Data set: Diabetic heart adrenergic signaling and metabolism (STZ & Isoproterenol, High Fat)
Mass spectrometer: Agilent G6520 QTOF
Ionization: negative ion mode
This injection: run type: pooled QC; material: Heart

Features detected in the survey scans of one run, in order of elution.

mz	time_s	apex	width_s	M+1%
1035.973	1166	9.9e2	7	-
305.031	1166	9.3e2	11	-
300.037	1167	4.2e3	11	-
351.043	1167	2.4e3	10	-
328.948	1167	1.9e3	14	-
152.983	1167	1.0e3	10	-
364.989	1168	2.0e3	7	-
290.931	1168	1.7e3	8	-
391.556	1168	1.6e3	15	-
230.953	1168	1.3e3	6	-
334.934	1168	1.0e3	12	-
822.078	1169	2.1e3	11	34
529.084	1169	2.0e3	8	-
391.561	1169	1.5e3	7	-
404.923	1170	2.9e3	10	25
437.044	1170	1.7e3	8	-
422.987	1170	1.5e3	4	-
431.021	1171	3.6e3	8	13
807.091	1171	2.0e3	9	-
436.052	1171	8.2e2	9	-
172.999	1172	4.4e3	8	-
111.003	1172	1.7e3	10	-
495.044	1172	1.2e3	6	-
264.027	1172	1.1e3	7	-
554.094	1172	1.0e3	7	-
525.057	1172	9.5e2	8	-
321.038	1172	9.1e2	5	-
392.058	1172	8.9e2	8	-
280.988	1172	8.4e2	8	-
435.050	1173	2.3e3	26	-
231.007	1173	1.7e3	11	-
414.963	1173	1.7e3	11	-
129.012	1173	1.5e3	11	-
168.981	1173	1.4e3	16	-
332.956	1173	1.3e3	9	-
492.934	1173	8.6e2	6	-
519.033	1174	3.0e3	8	26
481.027	1174	2.3e3	8	-
511.005	1174	1.8e3	9	-
336.987	1174	1.7e3	11	-
318.966	1174	1.2e3	8	-
198.991	1175	2.5e3	10	-
316.967	1175	2.4e3	12	-
194.898	1175	1.9e3	31	-
207.060	1175	1.8e3	155	-
234.911	1175	1.7e3	25	-
266.078	1176	1.1e3	10	-
160.954	1176	1.0e3	21	-
206.059	1177	2.7e3	8	-
208.927	1177	2.5e3	9	-
210.921	1177	1.4e3	8	-
292.881	1177	1.3e3	17	-
174.946	1177	1.2e3	10	-
214.904	1177	9.4e2	13	-
134.040	1179	2.6e3	11	-
236.978	1179	1.3e3	15	-
324.933	1180	2.6e3	14	-
356.978	1180	1.7e3	9	-
564.033	1180	1.3e3	7	-
188.955	1180	1.2e3	11	-
266.929	1181	4.2e3	8	-
110.981	1181	1.8e3	7	-
480.051	1181	9.3e2	4	-
664.095	1182	3.4e3	10	35
134.908	1182	2.0e3	9	-
118.936	1183	3.8e3	9	-
252.904	1183	2.9e3	8	-
156.935	1183	9.9e2	21	-
731.068	1184	2.1e3	7	-
513.024	1184	2.0e3	25	-
359.078	1184	1.5e3	9	-
396.850	1184	8.3e2	18	-
400.991	1185	1.9e3	9	-
420.983	1185	1.3e3	7	-
478.966	1186	2.2e3	9	-
344.995	1186	1.4e3	11	-
420.978	1186	1.0e3	7	-
382.974	1186	8.9e2	9	-
612.344	1186	8.4e2	5	-
280.011	1186	8.3e2	9	-
236.012	1187	3.4e3	10	-
386.018	1187	1.6e3	11	-
344.997	1187	1.5e3	11	-
935.150	1187	1.1e3	7	41
360.968	1187	9.5e2	10	-
655.084	1188	3.8e3	12	28
272.077	1188	3.8e3	13	17
671.059	1188	3.6e3	12	26
504.060	1188	1.4e3	9	25
354.030	1188	1.2e3	12	-
693.040	1188	9.3e2	14	-
143.039	1188	8.5e2	9	-
661.105	1189	1.3e3	11	-
338.034	1189	9.5e2	10	-
230.011	1190	2.3e3	19	-
295.081	1190	1.0e3	26	-
138.933	1190	1.0e3	35	-
366.910	1191	2.5e3	9	30
247.035	1191	1.6e3	21	-
270.929	1191	1.6e3	8	-
